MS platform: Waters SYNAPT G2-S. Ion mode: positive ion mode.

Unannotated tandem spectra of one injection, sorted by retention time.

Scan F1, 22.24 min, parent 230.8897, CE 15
- (109.0751) 54
- (114.9150) 34
- (124.9159) 60
- (130.9087) 61
- (134.9775) 46
- (140.9095) 34
- (140.9185) 54
- (141.0364) 34
- (144.8674) 48
- (149.9112) 42
- (150.9186) 51
- (152.9005) 57
- (152.9087) 55
- (155.8797) 39
- (157.0324) 36
- (157.0480) 40
- (158.8935) 40
- (158.9960) 55
- (163.9259) 57
- (170.9071) 34
- (172.8652) 36
- (190.8326) 33
- (191.9416) 72
- (198.9216) 43
- (198.9342) 34
- (212.9824) 42
- (218.0780) 40
- (219.1080) 100

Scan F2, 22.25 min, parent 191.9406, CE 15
- (106.9513) 42
- (107.0506) 77
- (118.9250) 47
- (123.0913) 65
- (125.0704) 54
- (130.9245) 30
- (132.9010) 85
- (132.9068) 27
- (133.9025) 33
- (134.8915) 67
- (134.8959) 52
- (135.0438) 100
- (136.8932) 39
- (146.9715) 61
- (148.0253) 34
- (152.9071) 33
- (177.9236) 88

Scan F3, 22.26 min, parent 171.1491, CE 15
- (114.9474) 37
- (116.9344) 20
- (118.9223) 40
- (120.9532) 100
- (134.9445) 29
- (155.0320) 19
- (157.1058) 28

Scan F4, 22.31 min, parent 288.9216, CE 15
- (129.8723) 16
- (138.8844) 24
- (144.8649) 19
- (145.0069) 16
- (156.8674) 16
- (156.8903) 100
- (157.8672) 20
- (158.8915) 16
- (164.9306) 22
- (168.8815) 20
- (172.8635) 60
- (173.9031) 26
- (184.9053) 26
- (185.0225) 23
- (190.8764) 22
- (194.8572) 17
- (196.8744) 16
- (206.9010) 16
- (209.8744) 20
- (211.8819) 21
- (214.8317) 41
- (223.8458) 19
- (232.9020) 46
- (233.8600) 43
- (251.0161) 20
- (252.9131) 33
- (269.8430) 17
- (277.8267) 24

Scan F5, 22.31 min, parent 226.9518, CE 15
- (118.9182) 51
- (118.9475) 13
- (125.9357) 14
- (128.8979) 20
- (132.9038) 100
- (133.1561) 24
- (134.9020) 41
- (140.0481) 24
- (140.9595) 30
- (148.9102) 50
- (149.9059) 68
- (149.9196) 41
- (150.1014) 30
- (150.9159) 18
- (151.8630) 22
- (154.8758) 27
- (156.8866) 20
- (162.9270) 24
- (163.9349) 16
- (167.9093) 13
- (167.9198) 62
- (168.9168) 18
- (180.8942) 26
- (190.9066) 17
- (190.9341) 26
- (192.9395) 46
- (192.9747) 24
- (206.9167) 18

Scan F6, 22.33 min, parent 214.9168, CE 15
- (113.9653) 62
- (115.0552) 33
- (119.9700) 100
- (122.9473) 64
- (125.9667) 28
- (134.8963) 36
- (135.9039) 36
- (140.9601) 26
- (156.9715) 47
- (157.1523) 34
- (158.9652) 32
- (170.9171) 64
- (176.9651) 36
- (196.0740) 32

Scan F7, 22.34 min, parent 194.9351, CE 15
- (107.0513) 98
- (118.9196) 28
- (120.9498) 46
- (120.9551) 31
- (129.0368) 26
- (129.9100) 31
- (134.9005) 61
- (135.0437) 31
- (136.9320) 39
- (138.9628) 100
- (144.9280) 36
- (148.9097) 56
- (153.9047) 30
- (156.9729) 36
- (163.0402) 36
- (166.0731) 31
- (175.9236) 72

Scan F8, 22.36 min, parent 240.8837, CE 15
- (111.8704) 38
- (119.0853) 71
- (120.9546) 44
- (128.0654) 64
- (134.9047) 64
- (136.8781) 35
- (136.9043) 35
- (140.9572) 53
- (142.0754) 33
- (142.8877) 35
- (144.8652) 78
- (145.9070) 55
- (146.9400) 64
- (160.0804) 78
- (162.9090) 29
- (164.9069) 71
- (165.8315) 36
- (165.9076) 45
- (169.9299) 65
- (176.9261) 36
- (185.8849) 40
- (190.8764) 47
- (192.0134) 76
- (199.0854) 85
- (200.1168) 42
- (201.0608) 34
- (222.8411) 31
- (231.7392) 100

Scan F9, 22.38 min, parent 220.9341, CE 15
- (116.9209) 87
- (119.0857) 80
- (122.9506) 100
- (130.8975) 33
- (132.9160) 54
- (133.9108) 59
- (137.0063) 70
- (138.9472) 91
- (138.9645) 78
- (140.9108) 39
- (141.9218) 87
- (146.9198) 63
- (148.9068) 50
- (149.9100) 52
- (158.0686) 46
- (162.9070) 35
- (165.9106) 91
- (174.0732) 57
- (177.0501) 59
- (179.0931) 35
- (180.9733) 50
- (181.9749) 41
- (196.1281) 57
- (205.8242) 48
- (205.8539) 43
- (206.1530) 41
- (214.9375) 56
- (217.0801) 48

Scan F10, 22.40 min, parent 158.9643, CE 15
- (116.9691) 52
- (119.0599) 100
- (127.0538) 64
- (131.0475) 57

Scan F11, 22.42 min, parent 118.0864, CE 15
- (114.7967) 100
- (118.0851) 50

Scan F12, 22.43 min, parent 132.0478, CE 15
- (113.0538) 100
- (114.0392) 35
- (132.0438) 42
- (132.0503) 39

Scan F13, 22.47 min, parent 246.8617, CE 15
- (100.9267) 35
- (107.0856) 24
- (117.9218) 27
- (118.9854) 19
- (134.9121) 18
- (138.9000) 16
- (144.9142) 37
- (146.9890) 21
- (148.9080) 58
- (150.9246) 16
- (153.1095) 20
- (158.9432) 26
- (160.9091) 34
- (166.9473) 23
- (167.9158) 75
- (174.8989) 39
- (176.8921) 15
- (182.9259) 16
- (182.9355) 32
- (188.9047) 100
- (192.9414) 17
- (200.9400) 18
- (207.9750) 21
- (210.0914) 41
- (211.8770) 26
- (212.9471) 18
- (215.0914) 20
- (220.8782) 21

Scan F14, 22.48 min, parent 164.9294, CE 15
- (151.0212) 72
- (152.0678) 100

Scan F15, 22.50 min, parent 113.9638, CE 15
- (112.7643) 100

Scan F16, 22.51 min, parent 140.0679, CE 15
- (102.0141) 100
- (115.2532) 79
- (129.2652) 92
- (140.0666) 71

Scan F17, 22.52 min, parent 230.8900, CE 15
- (112.9018) 29
- (124.9166) 38
- (128.8716) 55
- (128.9077) 26
- (128.9443) 82
- (129.9045) 40
- (130.0640) 48
- (130.8974) 31
- (131.8976) 52
- (132.9163) 29
- (134.8934) 92
- (140.9179) 57
- (143.9190) 65
- (148.0865) 31
- (148.9075) 34
- (148.9228) 52
- (150.9072) 25
- (150.9164) 100
- (156.8867) 84
- (158.9272) 43
- (168.9413) 82
- (171.0672) 63
- (173.9263) 54
- (188.0996) 38
- (190.9362) 29
- (190.9453) 31
- (191.9408) 58
- (192.9408) 35

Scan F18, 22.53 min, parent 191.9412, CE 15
- (104.9596) 69
- (107.0497) 100
- (108.0525) 21
- (109.0992) 26
- (124.9646) 16
- (132.9041) 60
- (134.8934) 97
- (135.0458) 16
- (136.9342) 24
- (139.9621) 24
- (140.9591) 67
- (150.9188) 16
- (158.1823) 29
- (173.9325) 39
- (175.0395) 21
- (176.9513) 26

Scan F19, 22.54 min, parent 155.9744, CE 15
- (114.9509) 70
- (115.9789) 87
- (124.9419) 65
- (130.0691) 87
- (139.0273) 100

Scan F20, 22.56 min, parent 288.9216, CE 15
- (106.0067) 36
- (114.8793) 59
- (115.9379) 34
- (118.9769) 42
- (130.9216) 45
- (144.8693) 58
- (156.8625) 24
- (156.8899) 24
- (158.8887) 25
- (167.9173) 27
- (171.8712) 27
- (172.8605) 48
- (172.9414) 38
- (174.8989) 25
- (186.9019) 24
- (188.9068) 27
- (194.8700) 38
- (194.8770) 28
- (201.8863) 38
- (202.8966) 27
- (212.8814) 53
- (214.8302) 37
- (215.8292) 29
- (228.9025) 41
- (230.2710) 26
- (240.8436) 31
- (270.3374) 25
- (271.0187) 100

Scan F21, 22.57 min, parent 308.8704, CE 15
- (136.1236) 58
- (140.9171) 28
- (140.9572) 34
- (154.0611) 47
- (154.1746) 25
- (158.8887) 23
- (160.0835) 38
- (164.8726) 31
- (178.9081) 48
- (178.9272) 24
- (185.0981) 25
- (189.8701) 26
- (204.8907) 25
- (209.8725) 73
- (210.8799) 32
- (211.8700) 27
- (214.8332) 100
- (214.8562) 24
- (219.8658) 32
- (224.9115) 40
- (229.8706) 26
- (240.8883) 35
- (250.8965) 35
- (251.9107) 40
- (272.8970) 60
- (272.9870) 76
- (273.7621) 26
- (290.9114) 26

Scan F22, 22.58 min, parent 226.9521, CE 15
- (116.9203) 15
- (120.9504) 21
- (128.9125) 34
- (128.9433) 15
- (130.8929) 19
- (132.9050) 30
- (133.9062) 22
- (148.9091) 20
- (149.9087) 17
- (152.9018) 31
- (164.9624) 19
- (170.8841) 16
- (185.9302) 100
- (210.9878) 15

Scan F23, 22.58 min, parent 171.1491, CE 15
- (104.9577) 43
- (116.9348) 42
- (117.0571) 63
- (120.9523) 60
- (121.9533) 37
- (130.9456) 23
- (134.9405) 58
- (136.9015) 43
- (142.1165) 25
- (156.9738) 29
- (158.0937) 100

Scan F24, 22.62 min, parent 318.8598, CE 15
- (108.0442) 33
- (116.9282) 21
- (123.1155) 29
- (130.8704) 23
- (140.0675) 23
- (140.8723) 38
- (144.8652) 45
- (168.8918) 45
- (174.8863) 58
- (188.8609) 51
- (190.8764) 22
- (192.8593) 20
- (198.8355) 27
- (207.0691) 58
- (216.8384) 20
- (216.8547) 24
- (229.8565) 38
- (230.8681) 25
- (230.8838) 41
- (236.8790) 42
- (238.8279) 32
- (248.8947) 33
- (249.8808) 41
- (256.8872) 26
- (261.9139) 100
- (273.1344) 28
- (291.0367) 28
- (301.0271) 40

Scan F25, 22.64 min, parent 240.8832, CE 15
- (115.9089) 18
- (117.9094) 33
- (132.9031) 36
- (136.9066) 29
- (142.8870) 82
- (147.9082) 28
- (150.9137) 34
- (151.9223) 41
- (152.9038) 46
- (155.8813) 25
- (157.8757) 33
- (174.9942) 39
- (178.9305) 30
- (187.8298) 21
- (201.8617) 46
- (206.9025) 32
- (213.8168) 28
- (216.9789) 25
- (219.9375) 32
- (222.9053) 100
- (238.2936) 54

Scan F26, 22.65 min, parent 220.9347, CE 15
- (112.9224) 45
- (116.9730) 39
- (128.9097) 65
- (138.9397) 29
- (138.9621) 64
- (142.8975) 26
- (147.9004) 100
- (149.9147) 97
- (153.9363) 38
- (160.9601) 21
- (162.9097) 91
- (165.9097) 39
- (178.9615) 30
- (182.9200) 50
- (183.9255) 59
- (188.9067) 97
- (205.0496) 36
- (207.0294) 55

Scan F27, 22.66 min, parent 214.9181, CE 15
- (110.9538) 26
- (113.0345) 28
- (114.8996) 33
- (118.9225) 67
- (120.0453) 100
- (128.9632) 29
- (132.8985) 32
- (135.0664) 67
- (140.9574) 28
- (149.9126) 76
- (170.8785) 47
- (174.9675) 34
- (178.9249) 48
- (179.9149) 64

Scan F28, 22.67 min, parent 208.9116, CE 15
- (104.9578) 18
- (110.0357) 20
- (115.9032) 11
- (118.9034) 13
- (120.9530) 82
- (122.9496) 35
- (128.9432) 35
- (131.9026) 11
- (132.9038) 100
- (133.8961) 21
- (133.9073) 25
- (134.8907) 14
- (134.9064) 17
- (138.9626) 19
- (149.9033) 23
- (149.9112) 17
- (149.9203) 11
- (150.9113) 19
- (150.9159) 50
- (152.0369) 34
- (152.9032) 77
- (152.9811) 11
- (158.9730) 14
- (168.9216) 11
- (168.9263) 38
- (186.9652) 21
- (187.1271) 15
- (204.9574) 18

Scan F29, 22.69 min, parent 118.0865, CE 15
- (100.2778) 43
- (106.9601) 62
- (108.3358) 100
- (114.4722) 83
- (116.0461) 48
- (118.0874) 50

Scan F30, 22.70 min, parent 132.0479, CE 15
- (104.9502) 43
- (113.9643) 51
- (132.0472) 100

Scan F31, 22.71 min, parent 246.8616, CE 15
- (114.9544) 36
- (116.9241) 43
- (117.9876) 58
- (128.0653) 58
- (132.9034) 31
- (133.9026) 28
- (134.8922) 36
- (140.9088) 36
- (141.9591) 36
- (143.9218) 43
- (144.9148) 54
- (146.9203) 48
- (146.9264) 34
- (149.9105) 79
- (150.8761) 44
- (151.9196) 29
- (161.1095) 25
- (167.9208) 41
- (183.9253) 35
- (184.8583) 27
- (184.9445) 28
- (187.9294) 60
- (188.9039) 100
- (188.9095) 75
- (206.9799) 62
- (214.9438) 28
- (230.9478) 30
- (232.1112) 48

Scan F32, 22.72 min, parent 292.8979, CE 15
- (133.8723) 85
- (134.0560) 75
- (162.9111) 35
- (165.9829) 63
- (171.8570) 57
- (172.8620) 71
- (172.9217) 45
- (173.0557) 32
- (180.8970) 43
- (180.9206) 48
- (190.8532) 28
- (194.8769) 32
- (208.8293) 82
- (209.1168) 40
- (209.8684) 34
- (210.8783) 52
- (210.9120) 49
- (214.8281) 35
- (216.8925) 65
- (227.0209) 45
- (235.9068) 37
- (245.8900) 32
- (249.8020) 31
- (258.8422) 100
- (258.8836) 31
- (258.8936) 58
- (268.8459) 42
- (276.8960) 29

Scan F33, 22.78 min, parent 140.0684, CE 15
- (100.9563) 100

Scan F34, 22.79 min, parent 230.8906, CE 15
- (118.9153) 17
- (124.9146) 19
- (128.8754) 24
- (128.9424) 23
- (130.8954) 29
- (132.0582) 33
- (132.9044) 14
- (134.8907) 44
- (134.8959) 16
- (136.9245) 36
- (143.9483) 15
- (147.9642) 18
- (148.9072) 29
- (148.9197) 14
- (150.9144) 100
- (150.9433) 38
- (156.8903) 57
- (175.0983) 25
- (177.9027) 25
- (190.9457) 21
- (191.9347) 18
- (194.9108) 22
- (216.9399) 15

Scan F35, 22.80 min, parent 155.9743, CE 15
- (100.9310) 100
- (114.9439) 97
- (122.9482) 54
- (132.9014) 97

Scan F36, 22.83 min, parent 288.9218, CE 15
- (112.8759) 53
- (121.0876) 63
- (123.0253) 92
- (125.8858) 48
- (138.1687) 63
- (144.8670) 100
- (164.8712) 73
- (168.8702) 47
- (187.8808) 48
- (193.1542) 52
- (194.8036) 40
- (194.8851) 57
- (202.8374) 62
- (203.8721) 43
- (203.8940) 62
- (213.0958) 47
- (214.8893) 68
- (217.8599) 43
- (224.9131) 67
- (238.0194) 77
- (245.9134) 65
- (247.0330) 68
- (248.2631) 58
- (248.9177) 52
- (252.9026) 52
- (254.8457) 62
- (276.1043) 70
- (281.7877) 42

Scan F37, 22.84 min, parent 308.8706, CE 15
- (122.9454) 30
- (132.8682) 27
- (132.9029) 25
- (144.9311) 45
- (148.8988) 26
- (157.0823) 26
- (196.9157) 27
- (196.9725) 28
- (200.1228) 37
- (203.0650) 26
- (206.9043) 35
- (209.8745) 100
- (210.1259) 37
- (210.8741) 79
- (218.8805) 72
- (220.8362) 36
- (222.8724) 31
- (222.8946) 28
- (225.8876) 34
- (227.8857) 27
- (241.1589) 38
- (246.8954) 27
- (249.8358) 26
- (250.8974) 36
- (251.8991) 44
- (258.8902) 24
- (260.9033) 26
- (272.8925) 37

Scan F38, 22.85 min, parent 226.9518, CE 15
- (111.1311) 26
- (117.9307) 25
- (121.9783) 33
- (128.9102) 21
- (128.9616) 18
- (130.8964) 28
- (130.8995) 66
- (132.9027) 100
- (132.9739) 18
- (134.9065) 18
- (138.9662) 16
- (140.9552) 16
- (141.0729) 24
- (147.9030) 23
- (148.9122) 20
- (149.9101) 18
- (149.9161) 18
- (150.8976) 14
- (150.9058) 44
- (150.9141) 37
- (151.9169) 55
- (167.9159) 23
- (169.9046) 38
- (172.9188) 30
- (175.9170) 18
- (187.9228) 17
- (193.9829) 49
- (195.0020) 27

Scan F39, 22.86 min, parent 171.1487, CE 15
- (114.9450) 47
- (120.9564) 69
- (128.0560) 100
- (132.0448) 47
- (141.9548) 47
- (142.0754) 44
- (151.9398) 44
- (157.0454) 75

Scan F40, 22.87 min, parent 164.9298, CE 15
- (118.0491) 93
- (118.0842) 27
- (133.0123) 100
- (133.0189) 15
- (133.0749) 42

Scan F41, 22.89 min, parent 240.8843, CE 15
- (129.8787) 28
- (130.9642) 23
- (132.9040) 78
- (133.9132) 50
- (134.9034) 35
- (134.9573) 28
- (144.8658) 28
- (150.9111) 38
- (151.8748) 25
- (151.9009) 33
- (151.9074) 92
- (156.8866) 33
- (160.0471) 27
- (171.8541) 43
- (192.1501) 100
- (201.8674) 55
- (206.9010) 27
- (233.7652) 42

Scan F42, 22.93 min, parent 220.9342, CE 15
- (116.9340) 22
- (122.9500) 28
- (123.8514) 21
- (130.8981) 35
- (132.9035) 35
- (133.1024) 58
- (133.9123) 22
- (135.9243) 56
- (144.9397) 47
- (145.9152) 25
- (146.0589) 25
- (147.9048) 100
- (148.9108) 44
- (150.0384) 24
- (156.9443) 43
- (160.0773) 31
- (162.9026) 31
- (163.8889) 34
- (165.0719) 69
- (165.9238) 27
- (178.9220) 52
- (190.9992) 35
- (194.0772) 25
- (207.0322) 24
- (218.0946) 28
- (219.0804) 28

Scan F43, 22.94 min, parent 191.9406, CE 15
- (104.9586) 25
- (107.0507) 53
- (108.0493) 25
- (111.8820) 15
- (111.9560) 100
- (118.0690) 20
- (122.9685) 38
- (126.9719) 22
- (132.9031) 63
- (134.8925) 14
- (134.9416) 15
- (135.0461) 51
- (136.0993) 23
- (136.1182) 33
- (138.9668) 30
- (150.9807) 27
- (151.9115) 26
- (154.9021) 16
- (156.1292) 29
- (170.9134) 20

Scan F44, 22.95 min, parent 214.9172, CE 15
- (108.9524) 62
- (112.8992) 18
- (113.9669) 30
- (114.9070) 60
- (122.9506) 20
- (129.0692) 32
- (129.9644) 37
- (136.9068) 24
- (140.9179) 100
- (147.0944) 23
- (153.8818) 16
- (154.9109) 38
- (154.9762) 28
- (155.9483) 22
- (157.0236) 21
- (159.0691) 14
- (170.0989) 20
- (186.8542) 19
- (196.9280) 14
- (203.1394) 19

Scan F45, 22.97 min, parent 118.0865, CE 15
- (116.2362) 100

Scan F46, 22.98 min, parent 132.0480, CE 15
- (113.9654) 28
- (115.0567) 33
- (121.3573) 22
- (132.0486) 100

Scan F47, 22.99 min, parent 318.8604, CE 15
- (130.8725) 80
- (132.0583) 49
- (154.9353) 54
- (166.9219) 65
- (190.8736) 50
- (195.0287) 41
- (196.8779) 41
- (197.9061) 100
- (198.8506) 41
- (200.8904) 54
- (211.0695) 48
- (212.8931) 50
- (214.8489) 83
- (215.1073) 70
- (216.8405) 50
- (217.8405) 45
- (218.8372) 48
- (218.8682) 58
- (224.8918) 39
- (229.8758) 72
- (232.8379) 41
- (234.8604) 59
- (241.8110) 52
- (243.8443) 46
- (261.8255) 63
- (262.8554) 43
- (267.8727) 46
- (269.8785) 50

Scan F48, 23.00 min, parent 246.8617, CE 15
- (108.0161) 22
- (116.9209) 19
- (125.9197) 17
- (126.9301) 24
- (127.8700) 17
- (132.9053) 28
- (132.9160) 17
- (133.1057) 35
- (134.1010) 36
- (134.9098) 52
- (140.9147) 21
- (144.9150) 61
- (144.9196) 53
- (146.9123) 56
- (147.9017) 18
- (150.9158) 15
- (152.9207) 31
- (163.0846) 19
- (165.0685) 17
- (165.9118) 62
- (170.9129) 19
- (173.8856) 32
- (176.9371) 31
- (188.9046) 100
- (189.9087) 33
- (192.9457) 16
- (194.9124) 16
- (216.9422) 15

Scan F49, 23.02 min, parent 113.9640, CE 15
- (113.9608) 24
- (113.9650) 100

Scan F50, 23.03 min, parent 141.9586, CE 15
- (100.9571) 100
- (104.0103) 89
- (139.4720) 40

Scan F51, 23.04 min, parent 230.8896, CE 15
- (111.0433) 19
- (112.8947) 16
- (119.0402) 11
- (128.0472) 24
- (128.9449) 22
- (130.9001) 89
- (130.9216) 16
- (132.0822) 35
- (132.9051) 64
- (132.9630) 29
- (133.9073) 41
- (144.0793) 29
- (146.9010) 29
- (146.9169) 11
- (147.0802) 24
- (148.9788) 15
- (150.9138) 100
- (150.9191) 39
- (151.9196) 18
- (152.9024) 22
- (155.1885) 12
- (158.9282) 31
- (165.9919) 15
- (172.0806) 78
- (180.1165) 29
- (188.1101) 38
- (193.8993) 18
- (215.1393) 30
